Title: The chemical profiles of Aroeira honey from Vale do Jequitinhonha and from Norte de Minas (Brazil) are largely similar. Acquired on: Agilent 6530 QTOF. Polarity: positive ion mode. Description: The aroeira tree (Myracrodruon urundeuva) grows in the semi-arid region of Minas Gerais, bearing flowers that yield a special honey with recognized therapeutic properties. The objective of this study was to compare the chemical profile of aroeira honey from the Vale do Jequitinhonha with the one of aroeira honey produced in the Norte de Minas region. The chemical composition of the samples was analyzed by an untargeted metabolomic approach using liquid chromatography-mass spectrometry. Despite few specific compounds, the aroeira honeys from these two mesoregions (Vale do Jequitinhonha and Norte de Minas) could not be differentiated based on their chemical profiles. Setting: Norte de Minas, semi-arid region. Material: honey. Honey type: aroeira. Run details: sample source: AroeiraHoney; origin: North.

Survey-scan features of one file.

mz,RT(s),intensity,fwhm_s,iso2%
705.185,160,5.8e3,5,-
288.108,160,2.2e4,3,-
349.111,160,1.1e4,8,-
686.201,160,8.1e3,3,-
286.093,160,6.6e3,16,-
439.142,160,6.3e3,3,-
508.164,160,6.2e3,13,-
353.092,161,2.0e4,5,-
497.147,161,1.8e4,4,-
234.134,161,1.2e4,4,-
335.095,161,1.2e4,5,-
592.234,161,7.4e3,3,-
395.097,161,6.4e3,4,-
188.092,161,6.3e3,4,-
205.082,161,5.9e3,6,-
378.176,161,4.1e4,4,-
216.123,161,2.5e4,4,-
468.172,161,1.1e4,5,-
396.186,161,1.1e4,5,-
168.066,161,1.1e4,3,-
522.217,161,1.1e4,5,17
540.229,161,9.5e3,6,-
360.163,162,3.1e4,11,-
321.116,162,3.1e4,4,-
272.066,162,2.5e4,14,-
452.176,162,1.2e4,3,12
470.186,162,8.9e3,4,-
326.135,162,7.5e3,3,-
559.095,162,7.2e3,8,-
277.001,162,6.4e3,11,-
369.105,162,6.1e3,6,-
260.114,162,8.3e5,8,2
138.055,162,4.8e5,3,-
278.124,162,2.6e5,8,2
128.071,162,3.6e4,8,-
214.108,162,2.4e4,8,-
270.098,162,6.0e3,14,-
263.060,162,5.6e3,15,-
242.103,163,4.0e4,9,-
232.119,163,3.1e4,8,-
300.106,163,1.9e4,4,-
541.174,163,1.7e4,19,-
160.037,163,1.3e4,3,-
182.034,163,8.8e3,17,-
349.072,163,6.3e3,18,-
362.097,163,3.9e4,9,-
170.997,164,9.4e3,18,-
216.980,164,5.7e3,16,-
191.039,164,1.9e4,13,-
281.071,164,1.7e4,11,-
158.997,164,6.1e3,20,-
110.976,165,1.2e4,27,-
186.969,165,7.7e3,19,-
200.045,165,7.5e3,12,-
157.008,168,5.9e3,22,-
292.140,168,1.8e4,10,-
296.076,168,5.7e3,6,-
233.064,170,3.4e4,6,4
440.176,170,1.9e4,15,-
111.045,170,1.0e4,8,-
217.069,171,1.9e4,21,-
395.114,171,1.7e4,8,-
348.099,173,1.4e4,29,-
379.122,173,1.8e5,19,4
363.088,173,1.5e4,7,-
422.166,174,6.6e3,18,-
108.045,175,1.1e5,8,-
347.096,176,9.3e4,29,-
291.106,177,6.0e3,13,-
144.102,178,1.8e4,6,-
126.055,179,3.1e4,7,-
126.091,179,6.8e3,6,-
288.109,180,1.0e4,8,-
335.095,180,6.2e3,5,-
321.116,182,1.3e4,4,-
317.085,182,7.3e3,6,-
275.074,184,1.6e4,6,-
106.065,186,6.5e3,3,-
149.024,186,4.5e4,7,-
136.062,187,1.7e4,4,-
130.087,187,5.6e3,10,-
198.113,187,5.5e3,10,-
245.064,188,6.4e3,7,-
262.130,188,2.9e5,9,2
216.124,188,2.8e4,11,4
234.134,188,1.1e4,10,-
280.140,189,4.8e4,10,3
244.119,189,2.0e4,11,-
123.056,190,9.4e3,4,-
144.102,197,8.6e3,4,-
275.074,198,6.3e3,4,-
259.079,200,2.4e4,4,-
245.064,201,1.7e4,3,-
130.086,201,5.7e3,4,-
294.101,202,2.1e4,3,-
442.193,202,1.5e4,3,-
124.040,202,9.9e3,3,-
270.098,202,8.1e3,3,-
424.182,202,6.9e3,4,-
128.071,202,6.0e3,3,-
288.144,202,5.8e3,2,-
274.137,202,5.7e3,4,-
110.061,202,6.0e4,3,-
491.138,202,3.2e4,3,10
342.155,202,2.8e4,3,-
360.166,202,2.1e4,3,-
378.176,202,1.6e4,4,7
509.148,202,1.5e4,3,-
226.071,202,1.5e4,3,-
383.145,202,1.4e4,2,-
374.182,202,1.3e4,3,-
392.193,202,1.2e4,3,-
331.098,202,1.1e4,4,-
399.141,202,1.0e4,3,-
430.171,202,9.8e3,3,-
407.116,202,9.3e3,3,-
452.176,202,8.6e3,4,13
522.218,202,8.1e3,3,-
192.066,202,8.0e3,3,-
303.070,202,7.6e3,8,-
142.050,202,6.0e3,3,-
540.229,202,5.6e3,3,-
437.131,202,5.5e3,3,-
314.086,203,1.0e5,3,-
238.071,203,4.6e4,3,-
130.050,203,3.1e4,3,-
256.082,203,3.1e4,3,-
361.111,203,2.9e4,6,-
274.093,203,2.5e4,3,21
476.138,203,8.6e3,3,-
296.075,203,7.1e3,3,-
114.055,203,6.4e3,3,-
330.157,203,5.9e3,4,-
421.131,203,5.8e3,3,-
329.085,204,9.0e4,10,-
338.125,204,2.4e4,4,-
345.060,205,5.7e3,5,-
116.071,207,5.7e3,6,-
413.267,217,8.3e3,93,-
106.066,217,6.4e3,4,-
150.027,217,5.7e3,5,-
314.086,221,1.4e4,10,-
130.050,222,6.6e3,8,-
106.066,226,7.9e3,3,-
149.024,227,6.7e4,5,-
301.142,227,4.3e4,5,4
338.125,234,1.9e4,22,-
106.066,241,6.9e3,3,-
106.066,252,6.2e3,4,-
121.051,253,9.0e3,131,-
136.062,258,3.2e4,10,-
268.105,259,1.9e4,11,4
922.011,266,8.0e4,2,3
391.286,266,9.1e3,3,-
279.161,266,6.0e3,4,-
149.024,267,8.3e4,5,-
301.142,267,3.5e4,5,3
527.393,267,3.0e4,2,12
513.378,267,1.4e4,2,-
541.408,267,3.2e4,2,13
555.424,267,2.2e4,2,-
106.066,267,9.1e3,3,-
136.063,279,3.8e4,7,-
268.105,279,2.1e4,7,3
106.066,281,6.6e3,3,-
366.116,285,6.3e3,22,-
326.124,286,1.6e5,24,-
344.135,287,6.7e4,23,-
280.119,288,6.3e3,23,-
345.138,289,1.3e4,23,-
327.128,289,2.6e4,24,-
136.931,290,5.5e3,189,-
146.060,291,1.0e4,9,-
308.114,291,9.1e3,23,-
106.066,293,6.2e3,4,-
329.085,298,1.3e4,14,8
136.076,299,5.5e4,7,1
123.044,299,3.4e4,8,-
182.082,299,6.7e3,8,-
165.055,300,1.7e4,8,-
119.049,300,1.3e4,7,-
147.045,300,8.6e3,7,-
121.063,300,5.6e3,5,-
106.066,305,8.5e3,3,-
276.145,308,9.5e4,24,-
294.155,309,2.2e4,37,-
230.140,309,7.6e3,28,-
258.134,310,7.5e3,21,-
277.148,311,1.3e4,24,-
506.188,313,1.0e4,15,-
106.066,316,7.5e3,5,-
146.061,325,1.9e4,6,-
106.066,327,6.9e3,3,-
338.124,327,1.7e4,11,-
456.208,330,5.5e3,21,-
383.146,332,1.8e4,7,-
289.090,336,8.0e3,6,-
121.062,337,1.0e4,4,-
106.066,342,6.7e3,5,-
174.055,343,2.8e4,5,2
270.134,345,5.6e3,4,-
106.066,349,5.7e3,5,-
322.129,352,6.1e3,5,-
106.066,358,6.4e3,4,-
149.024,359,6.3e4,12,-
301.142,359,4.3e4,11,-
922.010,360,2.4e4,16,-
511.193,364,5.7e3,5,-
106.066,365,5.5e3,5,-
490.192,369,1.2e4,5,7
313.090,370,6.1e3,5,-
106.066,374,5.9e3,4,-
310.129,375,1.9e5,5,3
292.119,375,6.9e4,5,2
264.124,375,1.2e4,5,-
350.122,375,1.1e4,6,-
246.113,375,8.3e3,5,-
160.076,377,5.2e4,4,-
409.198,382,5.4e4,4,4
311.075,382,4.8e4,4,-
127.040,382,7.6e3,4,-
109.028,382,7.6e3,4,-
121.051,383,9.3e3,49,-
106.066,384,7.0e3,4,-
150.027,384,6.5e3,5,-
218.082,386,8.4e3,3,-
372.104,389,6.8e3,18,-
652.245,391,7.2e3,8,13
473.127,391,6.7e3,4,12
208.097,391,9.2e3,15,-
709.190,391,7.9e3,9,26
699.232,391,7.1e3,10,-
310.134,392,1.2e6,20,-
328.141,392,7.5e5,14,3
350.122,392,2.6e5,13,3
292.119,392,1.6e5,15,-
264.124,392,1.2e5,14,-
282.134,392,4.6e4,14,3
132.081,392,2.9e4,13,-
161.068,392,2.0e4,14,-
366.094,392,1.7e4,14,-
246.113,392,9.3e3,14,-
311.133,392,5.2e5,14,2
178.087,392,3.2e4,12,-
693.218,393,1.7e4,10,12
293.122,393,2.8e4,14,-
162.091,393,7.5e3,14,-
109.029,394,4.1e4,4,-
127.039,394,9.3e3,6,-
490.193,396,2.4e5,9,5
472.182,396,7.9e4,9,6
105.045,396,9.9e3,5,-
120.084,397,1.2e6,7,-
103.055,397,2.8e5,5,-
121.084,397,2.4e5,5,-
107.050,397,1.1e5,5,-
166.087,397,8.9e4,11,1
131.049,397,6.1e4,5,-
512.174,397,5.3e4,8,7
105.070,397,1.7e4,5,-
149.060,397,1.7e4,6,-
118.066,397,7.8e3,5,-
204.034,397,6.0e3,10,-
119.073,397,1.5e4,5,-
531.166,397,6.3e3,5,-
529.203,403,1.2e4,7,8
106.066,404,5.6e3,5,-
393.202,406,1.1e4,4,-
354.156,407,1.4e4,5,-
302.114,410,2.3e4,4,3
320.125,410,1.3e4,4,-
266.139,413,8.8e3,4,-
367.151,414,2.7e4,4,4
389.179,417,1.1e4,4,-
294.134,418,1.1e4,10,4
121.051,419,8.2e3,30,-
922.010,420,1.9e4,21,5
106.065,420,6.1e3,4,-
511.192,423,6.9e3,4,-
335.124,424,2.3e4,4,-
328.140,426,4.3e4,5,4
178.087,426,3.9e4,5,2
132.081,426,2.0e4,5,-
105.071,428,9.4e3,5,-
108.045,428,8.1e3,4,-
106.066,430,6.9e3,10,-
284.150,431,1.3e4,17,-
266.139,431,3.1e4,17,-
391.187,433,7.3e3,4,-
227.126,434,1.3e4,5,-
186.149,436,5.5e3,21,-
398.145,438,1.0e4,28,-
412.161,439,6.7e3,28,14
138.072,440,2.2e5,4,-
125.040,440,2.4e4,5,-
121.047,440,2.1e4,5,-
118.066,440,1.5e4,5,-
184.077,440,9.3e3,4,-
467.204,443,7.5e3,4,-
467.202,443,7.0e3,5,-
428.181,445,6.5e3,3,-
121.052,448,7.4e3,8,-
106.066,450,5.9e3,11,-
220.134,453,8.2e3,4,-
322.202,453,5.6e3,5,-
529.154,454,1.9e4,4,6
367.101,454,7.4e3,5,-
121.064,455,9.0e3,5,-
236.093,455,5.8e3,5,-
380.135,455,1.4e5,5,4
520.203,455,1.8e4,9,7
362.125,455,7.7e3,5,-
136.076,456,5.8e3,4,-
340.140,462,2.7e5,11,3
358.151,462,1.3e5,11,-
320.114,462,1.0e4,5,-
312.145,462,6.2e3,10,-
179.071,463,6.4e3,11,-
359.154,463,2.2e4,11,-
322.129,463,1.1e4,10,-
238.144,463,6.3e3,6,-
220.134,464,2.7e4,7,-
294.134,464,7.9e3,12,-
261.132,466,1.4e4,11,-
227.126,470,8.4e3,4,-
337.140,470,7.2e3,18,-
149.024,473,5.6e4,6,2
106.065,473,6.6e3,5,-
922.011,473,1.8e4,25,5
327.134,477,1.5e4,4,-
150.092,478,9.1e4,4,-
137.060,478,9.0e4,4,-
179.071,478,5.6e4,4,-
109.065,478,1.8e4,4,-
135.080,478,1.4e4,4,-
161.060,478,1.3e4,4,-
196.097,478,6.2e3,4,-
349.140,478,5.6e3,6,-
133.065,478,2.7e4,4,-
121.064,478,7.2e3,6,-
367.150,478,6.5e3,6,-
449.192,479,5.5e3,6,-
378.119,481,2.3e4,4,-
529.154,482,9.2e3,4,7
106.066,482,5.7e3,7,-
272.093,482,5.5e3,4,-
121.051,489,8.1e3,64,-
431.182,489,2.2e4,4,6
350.125,489,7.3e3,8,-
367.101,490,5.5e3,11,-
201.103,491,1.2e4,4,-
327.135,491,1.0e4,4,-
380.135,491,1.3e4,5,-
144.081,491,5.7e3,13,-
389.178,495,1.1e4,4,-
389.133,496,6.8e3,7,-
367.151,496,7.9e4,7,4
349.140,496,7.5e4,7,4
229.098,497,9.5e3,7,-
323.161,498,7.8e3,11,-
299.104,498,7.1e3,3,-
329.114,500,6.0e3,7,-
345.145,503,1.1e4,4,-
348.145,503,7.1e3,4,-
350.126,504,1.2e4,2,-
475.172,505,5.5e3,5,-
227.125,506,1.0e4,5,-
305.157,506,2.3e4,5,4
449.192,506,1.0e4,5,-
106.066,509,6.6e3,10,-
319.132,511,8.0e3,4,-
287.111,511,6.5e3,4,-
229.098,511,5.5e3,5,-
439.151,511,1.4e4,4,-
299.103,512,6.5e3,4,-
188.071,516,2.7e4,4,-
345.145,516,1.7e4,4,-
144.081,516,9.2e3,5,-
311.104,516,1.3e4,4,-
146.060,516,8.0e3,5,-
111.045,516,5.9e3,4,-
289.119,517,9.3e3,4,-
111.044,517,6.4e3,4,-
120.081,518,6.1e3,5,-
466.190,518,5.6e3,7,-
465.187,518,2.1e4,5,9
227.126,518,6.9e3,4,-
353.121,520,1.4e4,5,-
331.130,520,2.0e4,5,-
384.156,520,1.8e4,4,5
324.136,520,1.3e4,4,-
431.182,521,3.1e4,7,7
449.192,521,9.3e3,9,-
405.166,521,5.7e3,4,-
289.119,525,7.8e4,4,-
293.100,527,1.3e4,4,-
493.182,527,9.9e3,8,10
465.187,529,1.6e4,5,-
227.126,530,3.0e4,4,-
371.168,531,3.8e4,5,-
